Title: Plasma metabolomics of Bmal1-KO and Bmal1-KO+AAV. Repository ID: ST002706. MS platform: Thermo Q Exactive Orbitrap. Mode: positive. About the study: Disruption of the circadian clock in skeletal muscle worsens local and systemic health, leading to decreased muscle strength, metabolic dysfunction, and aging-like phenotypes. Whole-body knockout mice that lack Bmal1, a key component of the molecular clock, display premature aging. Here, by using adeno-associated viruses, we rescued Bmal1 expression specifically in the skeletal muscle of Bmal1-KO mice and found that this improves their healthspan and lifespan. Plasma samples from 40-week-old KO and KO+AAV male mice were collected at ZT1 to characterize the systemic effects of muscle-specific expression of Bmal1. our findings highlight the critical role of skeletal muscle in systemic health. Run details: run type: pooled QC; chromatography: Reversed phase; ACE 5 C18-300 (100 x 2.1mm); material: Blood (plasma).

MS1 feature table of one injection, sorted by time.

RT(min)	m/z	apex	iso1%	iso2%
0.94	140.961	7.2e4	-	-
0.94	142.961	5.1e4	-	-
0.95	100.932	3.2e4	-	-
0.95	274.155	1.9e5	12	-
0.95	112.006	6.7e4	-	-
0.95	79.520	5.8e4	-	-
0.95	141.103	5.7e4	-	-
0.95	258.182	5.2e4	-	-
0.95	275.190	4.7e4	-	-
0.95	117.980	3.9e4	-	-
0.95	425.253	3.6e4	-	-
0.95	313.142	3.6e4	-	-
0.95	409.278	3.0e4	-	-
0.95	176.980	3.0e4	-	-
0.95	143.959	3.1e5	-	-
0.95	291.165	2.0e5	-	-
0.95	154.967	1.3e5	-	-
0.95	134.089	1.2e5	-	-
0.95	140.995	8.7e4	-	-
0.95	98.060	5.0e4	-	-
0.95	159.963	4.6e4	-	-
0.95	72.056	3.8e4	-	-
0.95	179.059	3.7e4	-	-
0.95	208.943	3.6e4	-	-
0.95	118.069	3.5e4	-	-
0.95	137.964	3.2e4	-	-
0.96	139.067	2.7e5	-	-
0.96	156.966	1.4e5	-	-
0.96	145.954	1.3e5	-	-
0.96	123.093	8.2e4	-	-
0.96	184.057	1.3e5	-	-
0.96	140.951	6.3e4	-	-
0.96	81.521	5.5e4	-	-
0.96	96.961	3.3e4	-	-
0.96	144.956	2.9e5	-	-
0.96	70.013	1.3e5	-	-
0.96	270.135	1.3e5	-	-
0.96	248.154	1.3e5	-	-
0.96	117.935	7.0e4	-	-
0.96	90.098	4.4e4	-	-
0.96	97.969	4.2e4	-	-
0.97	139.963	1.5e5	-	-
0.97	182.962	6.8e4	-	-
0.97	253.126	1.9e5	-	-
0.97	114.971	8.7e4	-	-
0.97	126.052	7.7e4	-	-
0.97	128.971	5.8e4	-	-
0.97	184.960	3.1e4	-	-
0.98	257.146	8.2e4	-	-
0.98	98.512	3.0e4	-	-
0.98	230.143	1.5e5	26	-
0.98	223.988	1.2e5	16	-
0.98	163.940	1.0e5	-	-
0.98	118.942	7.5e4	-	-
0.98	86.993	6.5e4	-	-
0.98	213.922	4.8e4	-	-
0.98	115.063	3.2e5	-	-
0.98	252.125	1.7e5	-	-
0.98	233.133	1.2e5	-	-
0.99	129.054	6.4e4	-	-
1.00	82.027	2.9e4	-	-
1.00	152.022	2.4e5	-	-
1.00	120.074	1.3e5	-	-
1.00	184.071	8.3e4	-	-
1.01	159.101	3.5e4	-	-
1.01	127.080	5.2e4	-	-
1.02	274.082	2.4e5	9	-
1.02	258.109	9.5e4	-	-
1.02	142.991	3.8e4	-	-
1.02	195.993	3.3e4	-	-
1.03	283.085	2.2e5	9	-
1.03	232.979	7.2e4	-	-
1.03	262.129	7.0e4	-	-
1.03	238.966	5.9e4	-	-
1.03	144.049	5.6e4	-	-
1.03	121.032	5.4e4	-	-
1.03	207.016	4.0e4	-	-
1.03	110.528	3.3e4	-	-
1.03	299.059	2.1e5	11	-
1.03	118.517	1.2e5	-	-
1.03	176.998	6.8e4	-	-
1.03	222.994	5.0e4	-	-
1.03	124.094	3.1e4	-	-
1.04	130.017	1.3e5	-	-
1.04	107.009	6.2e4	-	-
1.04	184.099	3.8e4	-	-
1.05	278.102	6.5e4	-	-
1.06	172.977	1.4e5	-	-
1.06	126.972	5.7e4	-	-
1.06	157.974	9.0e4	-	-
1.07	186.980	1.6e5	-	-
1.07	114.055	3.7e4	-	-
1.07	193.121	3.1e4	-	-
1.08	142.961	5.3e4	-	-
1.09	239.088	8.7e4	-	-
1.09	89.531	6.5e4	-	-
1.09	253.126	5.7e4	-	-
1.09	173.051	4.7e4	-	-
1.09	85.102	4.2e4	-	-
1.09	94.065	3.0e4	-	-
